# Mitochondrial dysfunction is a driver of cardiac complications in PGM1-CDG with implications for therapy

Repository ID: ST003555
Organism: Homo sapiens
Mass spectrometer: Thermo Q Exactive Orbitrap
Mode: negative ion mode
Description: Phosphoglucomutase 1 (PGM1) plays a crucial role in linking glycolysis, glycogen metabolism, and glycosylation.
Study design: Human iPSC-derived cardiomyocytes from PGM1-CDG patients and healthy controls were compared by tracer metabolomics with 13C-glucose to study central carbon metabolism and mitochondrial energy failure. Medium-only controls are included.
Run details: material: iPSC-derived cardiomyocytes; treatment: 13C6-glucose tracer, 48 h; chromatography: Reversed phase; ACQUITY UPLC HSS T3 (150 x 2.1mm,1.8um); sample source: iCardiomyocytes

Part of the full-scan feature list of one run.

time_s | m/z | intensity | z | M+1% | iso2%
1247 | 238.892 | 4.8e5 | - | - | -
1247 | 159.099 | 6.6e5 | - | - | -
1248 | 617.584 | 8.2e5 | - | - | -
1249 | 212.075 | 1.2e7 | - | - | -
1249 | 744.082 | 4.6e5 | - | - | -
1251 | 141.092 | 1.3e7 | - | - | -
1252 | 141.017 | 1.0e7 | - | - | -
1252 | 241.106 | 9.1e5 | - | - | -
1253 | 191.020 | 4.1e6 | 1 | 8 | -
1254 | 212.075 | 1.3e7 | - | - | -
1254 | 141.092 | 1.3e7 | - | - | -
1254 | 141.017 | 1.0e7 | - | - | -
1254 | 147.030 | 1.6e6 | - | - | -
1254 | 319.212 | 2.0e6 | 1 | 17 | -
1254 | 499.412 | 6.0e5 | 1 | 40 | -
1255 | 133.014 | 4.1e6 | - | - | -
1255 | 130.944 | 1.1e7 | - | - | -
1255 | 116.929 | 1.1e7 | - | - | -
1255 | 244.939 | 5.5e5 | - | - | -
1257 | 142.124 | 6.4e6 | - | - | -
1259 | 116.929 | 9.3e6 | - | - | -
1259 | 133.014 | 4.2e6 | - | - | -
1259 | 242.140 | 2.3e6 | 1 | 11 | -
1259 | 142.124 | 8.1e6 | 1 | 9 | -
1259 | 186.114 | 4.9e6 | - | - | -
1260 | 212.075 | 1.3e7 | - | - | -
1262 | 141.017 | 1.2e7 | - | - | -
1264 | 212.075 | 1.3e7 | - | - | -
1265 | 147.030 | 9.9e5 | - | - | -
1265 | 175.061 | 7.9e5 | - | - | -
1265 | 200.859 | 5.7e5 | - | - | -
1266 | 212.075 | 1.3e7 | - | - | -
1266 | 333.091 | 7.2e5 | 1 | 18 | -
1269 | 184.098 | 4.4e6 | 1 | 9 | -
1272 | 256.119 | 5.4e5 | 1 | 17 | -
1273 | 119.035 | 4.9e6 | - | - | -
1275 | 212.075 | 1.4e7 | - | - | -
1275 | 141.017 | 1.3e7 | - | - | -
1278 | 130.944 | 1.1e7 | - | - | -
1278 | 212.075 | 1.3e7 | - | - | -
1281 | 286.238 | 3.2e6 | 1 | 19 | -
1281 | 99.009 | 5.0e5 | - | - | -
1282 | 212.075 | 1.4e7 | - | - | -
1282 | 157.087 | 8.6e6 | - | - | -
1283 | 464.105 | 1.3e6 | - | - | -
1285 | 116.929 | 8.2e6 | - | - | -
1285 | 128.108 | 8.3e5 | - | - | -
1286 | 212.075 | 1.3e7 | - | - | -
1286 | 371.059 | 4.7e5 | 1 | 25 | -
1287 | 157.087 | 1.6e7 | 1 | 9 | 1
1287 | 210.150 | 4.4e6 | - | - | -
1289 | 113.097 | 3.9e6 | 1 | 8 | -
1289 | 143.071 | 2.6e6 | 1 | 7 | -
1289 | 212.166 | 1.5e6 | 1 | 13 | -
1289 | 239.090 | 5.4e5 | - | - | -
1290 | 210.150 | 6.3e6 | - | - | -
1290 | 326.196 | 7.1e5 | - | - | -
1292 | 207.012 | 1.3e6 | 1 | 11 | -
1292 | 212.075 | 1.3e7 | - | - | -
1293 | 201.113 | 7.0e5 | - | - | -
1293 | 147.030 | 6.3e5 | - | - | -
1294 | 244.155 | 1.5e7 | 1 | 13 | 1
1296 | 130.087 | 5.7e5 | - | - | -
1297 | 214.108 | 1.0e6 | 1 | 13 | -
1299 | 116.929 | 9.9e6 | - | - | -
1301 | 210.150 | 1.4e7 | 1 | 13 | 1
1301 | 252.124 | 5.3e5 | - | - | -
1302 | 116.929 | 1.0e7 | - | - | -
1304 | 173.082 | 5.2e6 | 1 | 8 | -
1304 | 119.035 | 5.1e6 | - | - | -
1304 | 240.124 | 2.7e6 | - | - | -
1305 | 216.124 | 1.9e6 | 1 | 13 | -
1306 | 130.944 | 1.5e7 | - | - | -
1306 | 271.155 | 1.1e6 | - | - | -
1307 | 147.030 | 7.0e5 | - | - | -
1307 | 204.124 | 4.7e5 | - | - | -
1308 | 184.098 | 9.5e6 | 1 | 10 | -
1308 | 286.166 | 1.8e6 | - | - | -
1308 | 212.075 | 1.4e7 | - | - | -
1310 | 352.157 | 9.1e5 | 1 | 13 | -
1310 | 219.143 | 8.3e5 | - | - | -
1310 | 172.106 | 5.3e5 | - | - | -
1310 | 147.030 | 6.6e5 | - | - | -
1314 | 171.103 | 5.2e6 | - | - | -
1314 | 168.103 | 6.3e5 | - | - | -
1314 | 226.108 | 5.9e5 | - | - | -
1315 | 200.129 | 2.7e6 | 1 | 11 | -
1315 | 294.132 | 9.1e5 | 1 | 14 | -
1315 | 240.070 | 7.3e5 | - | - | -
1315 | 422.203 | 4.8e5 | - | - | -
1315 | 218.140 | 7.2e6 | - | - | -
1315 | 128.108 | 3.3e6 | 1 | 9 | -
1315 | 114.092 | 1.0e6 | - | - | -
1318 | 198.114 | 2.0e6 | - | - | -
1318 | 441.297 | 2.0e6 | 1 | 25 | -
1318 | 192.139 | 8.2e5 | - | - | -
1319 | 212.075 | 1.4e7 | - | - | -
1319 | 116.929 | 1.2e7 | - | - | -
1319 | 274.166 | 2.5e6 | - | - | -
1319 | 264.137 | 1.0e6 | 1 | 14 | 13
1319 | 147.030 | 7.5e5 | - | - | -
1320 | 158.119 | 7.1e6 | - | - | -
1320 | 157.106 | 2.1e6 | - | - | -
1320 | 317.207 | 9.8e5 | 1 | 18 | -
1321 | 130.944 | 1.6e7 | - | - | -
1321 | 230.140 | 5.0e5 | - | - | -
1322 | 289.184 | 4.8e6 | 1 | 5 | -
1322 | 212.075 | 1.3e7 | - | - | -
1322 | 573.116 | 4.2e6 | 1 | 23 | 12
1323 | 388.270 | 8.5e5 | - | - | -
1323 | 316.176 | 7.0e5 | - | - | -
1323 | 130.944 | 1.6e7 | - | - | -
1323 | 209.118 | 6.6e5 | - | - | -
1323 | 595.098 | 5.5e5 | - | - | -
1325 | 223.145 | 1.3e6 | - | - | -
1326 | 342.228 | 2.1e6 | 1 | 20 | -
1326 | 147.030 | 8.3e5 | - | - | -
1326 | 282.207 | 7.8e5 | - | - | -
1328 | 130.944 | 1.5e7 | - | - | -
1330 | 99.009 | 5.4e5 | - | - | -
1332 | 325.249 | 1.5e6 | 1 | 19 | -
1333 | 130.944 | 1.5e7 | - | - | -
1333 | 240.124 | 3.4e6 | 1 | 15 | -
1333 | 232.155 | 8.9e5 | - | - | -
1333 | 100.077 | 7.8e5 | - | - | -
1333 | 316.212 | 4.6e5 | - | - | -
1333 | 212.165 | 3.3e6 | - | - | -
1333 | 147.020 | 8.3e5 | - | - | -
1334 | 272.186 | 1.5e7 | 1 | 15 | -
1334 | 174.114 | 3.1e6 | - | - | -
1334 | 154.124 | 6.4e5 | - | - | -
1335 | 185.082 | 2.5e6 | 1 | 12 | -
1335 | 256.155 | 1.2e6 | - | - | -
1336 | 268.119 | 2.0e6 | - | - | -
1336 | 199.098 | 7.1e5 | - | - | -
1337 | 286.238 | 4.8e6 | - | - | -
1337 | 258.171 | 8.4e5 | - | - | -
1337 | 196.061 | 7.2e5 | - | - | -
1337 | 302.261 | 5.6e5 | - | - | -
1340 | 130.944 | 1.5e7 | - | - | -
1340 | 287.242 | 8.3e5 | - | - | -
1340 | 314.233 | 6.0e5 | - | - | -
1340 | 529.423 | 5.1e5 | - | - | -
1340 | 142.087 | 2.3e6 | - | - | -
1340 | 147.030 | 6.5e5 | - | - | -
1341 | 130.944 | 1.5e7 | - | - | -
1341 | 513.428 | 8.4e5 | - | - | -
1342 | 154.087 | 3.8e6 | 1 | 8 | -
1342 | 240.124 | 3.2e6 | - | - | -
1343 | 353.280 | 7.1e5 | 1 | 24 | -
1343 | 227.176 | 2.0e6 | 1 | 13 | -
1344 | 168.989 | 1.5e6 | - | - | -
1344 | 510.329 | 5.5e5 | - | - | -
1345 | 212.979 | 8.7e5 | - | - | -
1345 | 307.112 | 4.3e6 | 1 | 16 | -
1345 | 201.124 | 1.5e6 | 1 | 9 | -
1345 | 231.171 | 1.1e6 | 1 | 15 | -
1345 | 147.030 | 6.2e5 | - | - | -
1348 | 274.129 | 5.3e5 | - | - | -
1350 | 125.061 | 2.8e6 | - | - | -
1352 | 240.124 | 2.2e6 | - | - | -
1354 | 314.269 | 1.1e6 | 1 | 22 | -
1354 | 237.161 | 9.9e5 | 1 | 15 | -
1355 | 130.944 | 1.5e7 | - | - | -
1355 | 254.085 | 8.8e5 | - | - | -
1355 | 159.122 | 6.7e5 | - | - | -
1355 | 147.030 | 6.3e5 | - | - | -
1356 | 213.124 | 9.5e5 | - | - | -
1356 | 182.082 | 4.7e5 | - | - | -
1357 | 130.944 | 1.5e7 | - | - | -
1359 | 274.202 | 2.3e6 | 1 | 15 | -
1359 | 256.119 | 9.6e5 | - | - | -
1361 | 270.080 | 4.8e5 | - | - | -
1362 | 209.166 | 1.5e7 | 1 | 13 | 1
1362 | 269.187 | 4.6e5 | - | - | -
1364 | 131.035 | 1.5e6 | - | - | -
1365 | 261.153 | 8.8e5 | - | - | -
1366 | 270.243 | 7.2e6 | 1 | 17 | -
1366 | 224.165 | 7.5e5 | 1 | 18 | -
1366 | 242.176 | 5.7e5 | - | - | -
1367 | 185.129 | 1.7e6 | - | - | -
1367 | 228.160 | 1.0e7 | 1 | 14 | -
1367 | 260.150 | 6.6e6 | - | - | -
1368 | 284.186 | 3.4e6 | 1 | 17 | -
1368 | 209.130 | 5.4e5 | - | - | -
1370 | 141.092 | 1.4e7 | - | - | -
1370 | 284.223 | 7.5e6 | 1 | 17 | -
1370 | 212.075 | 1.6e7 | - | - | -
1370 | 183.103 | 2.6e6 | 1 | 12 | -
1370 | 147.030 | 5.4e5 | - | - | -
1372 | 130.944 | 1.6e7 | - | - | -
1373 | 278.116 | 1.2e6 | - | - | -
1373 | 164.108 | 7.6e5 | - | - | -
1373 | 214.145 | 1.1e7 | - | - | -
1373 | 242.140 | 7.1e6 | - | - | -
1373 | 302.160 | 1.5e6 | - | - | -
1373 | 115.076 | 1.2e6 | - | - | -
1373 | 330.155 | 6.0e5 | - | - | -
1375 | 210.077 | 2.3e6 | 1 | 9 | 5
1375 | 215.148 | 1.5e6 | - | - | -
1375 | 113.061 | 1.2e6 | - | - | -
1375 | 243.143 | 1.0e6 | - | - | -
1375 | 153.056 | 9.8e5 | - | - | -
1376 | 230.176 | 6.2e5 | - | - | -
1376 | 356.207 | 1.4e6 | 1 | 19 | -
1378 | 258.134 | 2.7e6 | 1 | 13 | -
1378 | 73.030 | 2.6e6 | - | - | -
1379 | 365.117 | 1.9e6 | 1 | 19 | -
1379 | 464.105 | 6.6e5 | - | - | -
1380 | 270.134 | 2.6e6 | - | - | -
1380 | 156.139 | 9.9e5 | - | - | -
1380 | 373.083 | 9.7e5 | 1 | 17 | -
1380 | 451.027 | 9.0e5 | 1 | 17 | -
1380 | 351.101 | 4.7e6 | 1 | 17 | -
1380 | 229.134 | 1.9e6 | - | - | -
1380 | 343.259 | 1.6e6 | 1 | 21 | -
1380 | 703.211 | 1.0e6 | 1 | 40 | -
1380 | 212.123 | 5.6e5 | - | - | -
1380 | 288.145 | 4.8e5 | - | - | -
1381 | 471.271 | 5.3e5 | - | - | -
1382 | 170.119 | 3.6e6 | 1 | 10 | -
1382 | 157.106 | 1.0e6 | - | - | -
1382 | 422.302 | 4.6e5 | 1 | 36 | -
1383 | 294.132 | 4.0e6 | 1 | 15 | -
1383 | 285.254 | 5.8e5 | - | - | -
1383 | 213.126 | 4.9e5 | - | - | -
1383 | 447.248 | 4.8e5 | - | - | -
1383 | 376.135 | 4.7e5 | - | - | -
1384 | 116.929 | 1.1e7 | - | - | -
1384 | 455.276 | 3.1e6 | 1 | 27 | -
1384 | 441.261 | 5.3e5 | - | - | -
1384 | 73.030 | 1.1e7 | 1 | 4 | -
1384 | 425.265 | 7.7e6 | 1 | 23 | 3
1384 | 552.438 | 3.5e6 | 1 | 35 | 7
1384 | 441.297 | 1.6e6 | 1 | 26 | -
1384 | 385.306 | 9.5e5 | - | - | -
1384 | 371.254 | 7.7e5 | 1 | 23 | -
1384 | 427.318 | 6.7e5 | 1 | 27 | -
1384 | 566.418 | 5.3e5 | - | - | -
1384 | 372.238 | 4.6e5 | - | - | -
1385 | 400.326 | 2.7e6 | - | - | -
1385 | 511.339 | 1.8e6 | 1 | 31 | -
1386 | 422.203 | 2.1e6 | 1 | 18 | -
1387 | 399.322 | 1.1e7 | - | - | -
1387 | 339.301 | 2.5e6 | - | - | -
1387 | 685.200 | 1.3e6 | 1 | 36 | -
1387 | 147.030 | 1.2e6 | - | - | -
1387 | 212.134 | 8.1e5 | - | - | -
1387 | 465.043 | 4.8e5 | - | - | -
1387 | 499.302 | 4.8e5 | - | - | -
1387 | 116.929 | 1.3e7 | - | - | -
1387 | 546.228 | 2.4e6 | 1 | 33 | -
1387 | 168.139 | 8.7e5 | - | - | -
1387 | 375.278 | 6.3e5 | - | - | -
1387 | 173.118 | 5.5e5 | - | - | -
1387 | 191.020 | 5.4e5 | - | - | -
1387 | 699.216 | 4.7e5 | - | - | -
1388 | 127.076 | 8.7e6 | 1 | 7 | -
1388 | 433.017 | 4.7e6 | 1 | 13 | 5
1388 | 415.094 | 1.4e6 | 1 | 17 | -
1388 | 285.181 | 8.8e5 | - | - | -
1388 | 431.068 | 4.7e5 | - | - | -
1388 | 667.190 | 8.3e6 | 1 | 37 | 7
1388 | 289.101 | 7.0e6 | 1 | 16 | 4
1388 | 689.171 | 1.0e6 | 1 | 45 | -
1389 | 340.304 | 5.5e5 | - | - | -
1390 | 240.124 | 2.1e6 | - | - | -
1390 | 286.129 | 5.4e5 | - | - | -
1390 | 165.056 | 5.2e5 | - | - | -
1391 | 128.108 | 6.1e6 | - | - | -
1392 | 238.145 | 3.4e6 | 1 | 14 | -
1392 | 220.134 | 5.5e5 | - | - | -
1392 | 413.338 | 4.7e5 | - | - | -
1393 | 353.280 | 9.4e6 | 1 | 19 | 2
1393 | 226.134 | 5.7e5 | - | - | -
1393 | 226.138 | 2.3e6 | - | - | -
1393 | 298.165 | 1.6e6 | 1 | 15 | -
1393 | 226.136 | 7.5e5 | - | - | -
1394 | 439.281 | 5.2e6 | 1 | 26 | -
1394 | 209.106 | 1.0e6 | - | - | -
1394 | 687.147 | 7.6e5 | 1 | 42 | -
1394 | 461.263 | 5.0e5 | - | - | -
1395 | 116.929 | 1.3e7 | - | - | -
1395 | 116.921 | 4.2e6 | - | - | -
1395 | 226.139 | 3.3e6 | - | - | -
1395 | 226.150 | 2.6e6 | - | - | -
1395 | 132.923 | 4.7e6 | - | - | -
1395 | 423.123 | 4.4e6 | 1 | 22 | -
1395 | 201.113 | 2.6e6 | 1 | 11 | -
1395 | 465.297 | 8.3e5 | 1 | 27 | -
1395 | 97.030 | 5.9e5 | - | - | -
1396 | 227.142 | 2.1e6 | 1 | 15 | 19
1396 | 560.244 | 1.8e6 | 1 | 31 | -
1396 | 308.147 | 7.1e6 | 1 | 16 | -
1396 | 385.270 | 2.3e6 | 1 | 22 | -
1396 | 566.454 | 2.3e6 | 1 | 36 | -
1396 | 469.292 | 1.6e6 | 1 | 27 | -
1396 | 328.248 | 1.1e6 | 1 | 25 | -
1396 | 580.434 | 9.3e5 | 1 | 36 | -
1396 | 439.317 | 9.2e5 | - | - | -
1396 | 354.064 | 7.7e5 | - | - | -
1396 | 326.069 | 5.5e5 | - | - | -
1396 | 513.319 | 5.3e5 | - | - | -
1396 | 456.316 | 5.1e5 | - | - | -
1396 | 471.308 | 4.6e5 | - | - | -
1397 | 436.219 | 3.8e6 | 1 | 16 | 7
1397 | 322.132 | 1.1e6 | - | - | -
1397 | 497.323 | 6.2e5 | 1 | 32 | -
1397 | 582.226 | 5.2e5 | - | - | -
1397 | 386.254 | 6.9e5 | - | - | -
1399 | 226.154 | 9.1e5 | - | - | -
1399 | 282.134 | 8.9e5 | - | - | -
1399 | 388.270 | 5.4e5 | - | - | -
1400 | 270.243 | 6.2e6 | 1 | 16 | -
1400 | 270.134 | 2.8e6 | 1 | 14 | -
1400 | 475.279 | 1.5e6 | - | - | -
1400 | 525.355 | 2.2e6 | 1 | 34 | -
1400 | 244.119 | 7.2e5 | - | - | -
1400 | 390.150 | 6.5e5 | - | - | -
1401 | 481.292 | 2.3e6 | 1 | 26 | -
1401 | 222.150 | 2.1e6 | 1 | 14 | -
1401 | 300.145 | 6.5e5 | - | - | -
1401 | 507.344 | 6.1e5 | - | - | -
1401 | 527.407 | 5.8e5 | - | - | -
1401 | 438.286 | 5.7e5 | - | - | -
1403 | 224.093 | 5.2e5 | - | - | -
1403 | 271.155 | 2.3e6 | 1 | 15 | -
1403 | 313.213 | 2.0e6 | 1 | 18 | -
1403 | 256.119 | 7.7e5 | - | - | -
1403 | 180.103 | 6.9e5 | - | - | -
1404 | 192.139 | 8.4e5 | - | - | -
1404 | 164.084 | 5.3e5 | - | - | -
1405 | 226.152 | 1.5e6 | - | - | -
1405 | 314.197 | 1.4e6 | 1 | 22 | -
1405 | 210.114 | 7.0e5 | - | - | -
1405 | 281.187 | 6.3e5 | - | - | -
1405 | 528.329 | 4.8e5 | 1 | 41 | -
1406 | 450.297 | 7.2e5 | 1 | 33 | -
1407 | 223.145 | 5.1e6 | - | - | -
1407 | 229.164 | 9.4e5 | - | - | -
1407 | 338.269 | 4.7e5 | - | - | -
1408 | 224.148 | 7.8e5 | - | - | -
1409 | 212.137 | 2.3e6 | - | - | -
1411 | 282.207 | 4.4e6 | 1 | 16 | -
1411 | 252.160 | 1.3e6 | - | - | -
1411 | 130.944 | 1.4e7 | 1 | 1 | -
1411 | 379.296 | 2.2e6 | 1 | 23 | -
1411 | 509.360 | 7.9e5 | - | - | -
1412 | 301.213 | 1.7e6 | 1 | 17 | -
1413 | 241.192 | 9.2e5 | - | - | -
1415 | 139.076 | 7.2e6 | 1 | 8 | -
1415 | 85.030 | 1.3e6 | - | - | -
1416 | 355.259 | 9.2e5 | 1 | 20 | -
1417 | 314.160 | 1.2e6 | - | - | -
1417 | 264.197 | 7.7e5 | - | - | -
1418 | 199.098 | 6.1e5 | - | - | -
1418 | 221.129 | 5.3e5 | - | - | -
1418 | 342.228 | 2.8e6 | 1 | 19 | -
1418 | 253.156 | 2.5e6 | 1 | 16 | -
1419 | 130.944 | 1.5e7 | - | - | -
1419 | 196.098 | 3.0e6 | 1 | 10 | -
1419 | 127.113 | 1.2e6 | - | - | -
1419 | 116.929 | 9.0e6 | - | - | -
1419 | 230.140 | 7.6e5 | - | - | -
1420 | 383.254 | 5.2e5 | - | - | -
1421 | 510.392 | 7.9e5 | 1 | 30 | -
1421 | 319.215 | 5.5e5 | - | - | -
1422 | 206.119 | 1.4e6 | 1 | 14 | -
1422 | 129.092 | 1.4e6 | - | - | -
1422 | 283.239 | 1.4e6 | - | - | -
1422 | 329.207 | 7.2e5 | - | - | -
1422 | 329.244 | 6.9e5 | - | - | -
1423 | 343.259 | 8.6e6 | 1 | 18 | -
1424 | 295.202 | 1.1e6 | 1 | 18 | -
1424 | 523.339 | 6.1e5 | 1 | 38 | -
1424 | 157.106 | 1.6e6 | - | - | -
1424 | 264.137 | 4.6e5 | - | - | -
1425 | 296.186 | 2.3e6 | - | - | -
1425 | 455.313 | 2.2e6 | 1 | 24 | -
1425 | 354.283 | 8.5e5 | - | - | -
1426 | 411.322 | 2.3e6 | 1 | 28 | -
1427 | 207.150 | 3.3e6 | - | - | -
1427 | 224.166 | 1.4e6 | - | - | -
1427 | 200.166 | 8.1e5 | - | - | -
1427 | 212.166 | 9.2e6 | 1 | 13 | -
1427 | 340.212 | 5.4e6 | 1 | 19 | -
1429 | 507.345 | 5.2e5 | - | - | -
1429 | 279.207 | 4.8e5 | - | - | -
1430 | 214.145 | 3.9e6 | - | - | -
1430 | 169.048 | 8.1e5 | - | - | -
1431 | 130.944 | 1.5e7 | - | - | -
1431 | 127.001 | 1.7e6 | - | - | -
1431 | 281.223 | 4.7e5 | - | - | -
1431 | 270.134 | 8.3e6 | 1 | 13 | -
1432 | 199.134 | 9.0e5 | - | - | -
1432 | 355.223 | 4.7e5 | - | - | -
1433 | 169.017 | 6.7e5 | - | - | -
1434 | 213.113 | 1.2e7 | 1 | 12 | -
1434 | 169.123 | 1.5e6 | 1 | 10 | -
1434 | 287.197 | 7.7e5 | - | - | -
